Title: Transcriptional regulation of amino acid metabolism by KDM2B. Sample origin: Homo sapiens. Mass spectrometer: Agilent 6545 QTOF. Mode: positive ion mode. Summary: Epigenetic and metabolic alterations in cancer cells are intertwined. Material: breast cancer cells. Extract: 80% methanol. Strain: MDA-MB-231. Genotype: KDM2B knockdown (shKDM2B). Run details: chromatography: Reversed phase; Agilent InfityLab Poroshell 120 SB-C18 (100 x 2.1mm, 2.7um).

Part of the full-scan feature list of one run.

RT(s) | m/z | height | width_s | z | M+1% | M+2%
1134 | 312.9140 | 3.2e5 | 49 | - | - | -
1134 | 135.9815 | 3.1e5 | 24 | - | - | -
1134 | 219.1850 | 2.9e5 | 40 | - | - | -
1134 | 100.9318 | 2.8e5 | 51 | - | - | -
1134 | 246.8613 | 2.2e5 | 35 | - | - | -
1134 | 196.1803 | 2.2e5 | 30 | - | - | -
1134 | 169.0854 | 1.7e5 | 10 | - | - | -
1134 | 144.9819 | 3.9e5 | 18 | - | - | -
1135 | 156.9522 | 6.3e5 | 59 | - | - | -
1136 | 278.2218 | 1.8e5 | 10 | - | - | -
1136 | 319.9140 | 5.5e5 | 38 | 1 | 11 | -
1136 | 119.9798 | 4.0e5 | 51 | - | - | -
1136 | 234.1958 | 2.3e5 | 36 | - | - | -
1137 | 139.9628 | 3.0e5 | 43 | - | - | -
1138 | 129.1385 | 4.1e5 | 28 | - | - | -
1138 | 249.2428 | 4.0e5 | 20 | - | - | -
1138 | 198.0141 | 2.2e5 | 30 | - | - | -
1138 | 201.0055 | 2.2e5 | 24 | - | - | -
1139 | 300.8849 | 4.9e5 | 45 | - | - | -
1139 | 231.1848 | 3.4e5 | 30 | - | - | -
1139 | 205.1693 | 2.7e5 | 44 | - | - | -
1139 | 143.1539 | 1.2e6 | 27 | - | - | -
1139 | 130.9626 | 9.8e5 | 57 | - | - | -
1139 | 308.9187 | 5.7e5 | 35 | - | - | -
1139 | 145.9895 | 4.9e5 | 106 | - | - | -
1139 | 230.1647 | 2.5e5 | 27 | - | - | -
1139 | 244.1803 | 1.9e5 | 25 | - | - | -
1139 | 302.8819 | 1.7e5 | 44 | - | - | -
1140 | 139.0541 | 3.5e5 | 37 | - | - | -
1140 | 311.9161 | 3.3e5 | 37 | - | - | -
1141 | 216.9554 | 3.1e5 | 36 | - | - | -
1142 | 145.1694 | 9.8e5 | 31 | - | - | -
1142 | 193.1694 | 4.7e5 | 29 | - | - | -
1142 | 276.8925 | 3.4e5 | 37 | - | - | -
1142 | 378.8119 | 2.6e5 | 25 | - | - | -
1142 | 161.1645 | 2.4e5 | 25 | - | - | -
1142 | 148.1116 | 1.8e5 | 29 | - | - | -
1143 | 117.1385 | 1.4e6 | 22 | - | - | -
1143 | 182.1646 | 2.0e5 | 29 | - | - | -
1143 | 86.9528 | 2.4e5 | 41 | - | - | -
1144 | 295.9273 | 9.4e5 | 40 | - | - | -
1144 | 331.9881 | 6.4e5 | 26 | 3 | 85 | -
1144 | 218.1645 | 5.8e5 | 36 | - | - | -
1144 | 188.2114 | 3.7e5 | 24 | - | - | -
1144 | 246.1959 | 3.6e5 | 31 | 1 | 26 | -
1144 | 163.1227 | 1.9e5 | 14 | - | - | -
1145 | 210.1958 | 3.7e5 | 25 | - | - | -
1145 | 217.1693 | 1.7e5 | 27 | - | - | -
1145 | 192.1570 | 5.8e5 | 30 | - | - | -
1146 | 165.1381 | 2.0e5 | 14 | - | - | -
1147 | 230.9343 | 3.2e5 | 48 | - | - | -
1147 | 395.8151 | 2.3e5 | 38 | - | - | -
1147 | 203.1536 | 2.2e5 | 29 | - | - | -
1147 | 98.9844 | 1.5e6 | 70 | - | - | -
1148 | 249.4933 | 1.9e5 | 18 | - | - | -
1149 | 182.0230 | 8.8e5 | 39 | - | - | -
1151 | 304.9269 | 2.1e5 | 41 | - | - | -
1151 | 207.9658 | 2.0e5 | 3 | - | - | -
1155 | 123.0551 | 5.2e5 | 56 | - | - | -
1156 | 125.0388 | 4.1e5 | 77 | - | - | -
1156 | 153.0333 | 2.9e5 | 64 | - | - | -
1156 | 239.9918 | 2.2e5 | 38 | - | - | -
1158 | 272.9165 | 7.8e5 | 68 | - | - | -
1160 | 281.9107 | 2.6e5 | 53 | - | - | -
1161 | 149.9971 | 3.2e5 | 58 | - | - | -
1167 | 90.0916 | 2.1e5 | 119 | - | - | -
1167 | 294.9194 | 7.4e5 | 37 | - | - | -
1167 | 194.0070 | 5.6e5 | 58 | - | - | -
1168 | 309.9061 | 6.0e5 | 56 | - | - | -
1169 | 205.0025 | 4.1e5 | 79 | - | - | -
1170 | 185.9735 | 3.3e5 | 56 | - | - | -
1170 | 119.9866 | 2.2e5 | 41 | - | - | -
1172 | 210.9893 | 2.3e5 | 67 | - | - | -
1175 | 280.9035 | 1.7e5 | 66 | - | - | -
1177 | 171.0331 | 9.0e5 | 69 | - | - | -
1177 | 172.0320 | 7.9e5 | 59 | - | - | -
1178 | 159.1124 | 1.0e6 | 86 | - | - | -
1178 | 553.4109 | 2.9e5 | 60 | - | - | -
1181 | 308.8983 | 2.8e5 | 74 | - | - | -
1182 | 141.0906 | 1.7e5 | 5 | - | - | -
1183 | 576.3864 | 2.2e5 | 72 | - | - | -
1193 | 271.9083 | 2.1e5 | 80 | - | - | -
1194 | 199.1797 | 2.1e5 | 71 | - | - | -
1195 | 178.9631 | 1.1e6 | 478 | - | - | -
1197 | 100.1122 | 4.2e5 | 10 | - | - | -
1198 | 123.0550 | 4.9e5 | 6 | - | - | -
1198 | 168.0074 | 2.1e5 | 58 | - | - | -
1200 | 136.0213 | 3.0e5 | 140 | - | - | -
1200 | 186.0115 | 2.5e5 | 70 | - | - | -
1201 | 145.0492 | 1.7e5 | 43 | - | - | -
1202 | 445.4608 | 2.2e5 | 95 | - | - | -
1205 | 189.0042 | 1.7e5 | 98 | - | - | -
1206 | 113.9637 | 1.8e5 | 10 | - | - | -
1211 | 90.0916 | 1.9e5 | 6 | - | - | -
1222 | 159.0129 | 1.2e6 | 67 | - | - | -
1244 | 412.4323 | 2.7e5 | 271 | - | - | -
1264 | 159.1124 | 1.1e6 | 13 | - | - | -
1268 | 100.0759 | 3.8e5 | 69 | - | - | -
1268 | 109.0316 | 1.7e5 | 19 | - | - | -
1273 | 159.0126 | 1.0e6 | 8 | - | - | -
1273 | 199.1797 | 1.9e5 | 45 | - | - | -
1274 | 184.9852 | 3.1e5 | 240 | - | - | -
1286 | 159.0129 | 9.6e5 | 8 | - | - | -
1291 | 136.0615 | 2.2e5 | 5 | - | - | -
1297 | 159.1124 | 9.8e5 | 8 | - | - | -
1302 | 199.1685 | 1.7e5 | 5 | - | - | -
1302 | 159.0126 | 9.0e5 | 3 | - | - | -
1310 | 90.0553 | 2.3e5 | 157 | - | - | -
1323 | 113.9637 | 3.0e5 | 279 | - | - | -
1338 | 136.9529 | 5.5e5 | 7 | - | - | -
1338 | 100.1122 | 5.0e5 | 29 | - | - | -
1341 | 176.0928 | 1.8e5 | 22 | - | - | -
1342 | 199.1797 | 2.3e5 | 109 | - | - | -
1361 | 149.0118 | 2.6e5 | 18 | - | - | -
1382 | 148.9759 | 2.3e5 | 11 | - | - | -
1386 | 149.0120 | 2.4e5 | 6 | - | - | -
1390 | 90.0553 | 2.1e5 | 324 | - | - | -
1394 | 148.9759 | 2.3e5 | 10 | - | - | -
1396 | 149.0957 | 2.1e5 | 10 | - | - | -
1431 | 149.0118 | 2.2e5 | 5 | - | - | -
1441 | 281.2468 | 1.8e5 | 3 | - | - | -
1476 | 199.1797 | 1.7e5 | 23 | - | - | -
1483 | 99.0442 | 1.9e5 | 12 | - | - | -
1491 | 98.9844 | 2.1e5 | 28 | - | - | -
1505 | 199.1797 | 1.7e5 | 32 | - | - | -
1519 | 199.1689 | 1.7e5 | 6 | - | - | -
1549 | 199.1796 | 1.7e5 | 19 | - | - | -
1555 | 99.0442 | 1.9e5 | 27 | - | - | -
1565 | 412.4322 | 1.7e5 | 56 | - | - | -
1580 | 99.0442 | 1.9e5 | 4 | - | - | -
1581 | 199.1798 | 1.8e5 | 24 | - | - | -
1583 | 98.9844 | 1.9e5 | 9 | - | - | -
1603 | 199.1797 | 1.8e5 | 14 | - | - | -
1608 | 99.0442 | 2.0e5 | 20 | - | - | -
1629 | 99.0442 | 2.1e5 | 12 | - | - | -
1634 | 199.1797 | 2.3e5 | 90 | - | - | -
1636 | 102.0915 | 6.8e5 | 13 | - | - | -
1639 | 98.9844 | 1.9e5 | 4 | - | - | -
1642 | 99.0442 | 2.1e5 | 4 | - | - | -
1651 | 412.4323 | 2.1e5 | 33 | - | - | -
1654 | 102.1279 | 6.9e5 | 35 | - | - | -
1668 | 99.0442 | 2.0e5 | 31 | - | - | -
1682 | 98.9844 | 1.8e5 | 4 | - | - | -
1701 | 99.0442 | 2.0e5 | 105 | - | - | -
1730 | 102.1278 | 7.1e5 | 65 | - | - | -
1740 | 98.9844 | 1.8e5 | 6 | - | - | -
1741 | 102.0915 | 6.5e5 | 15 | - | - | -
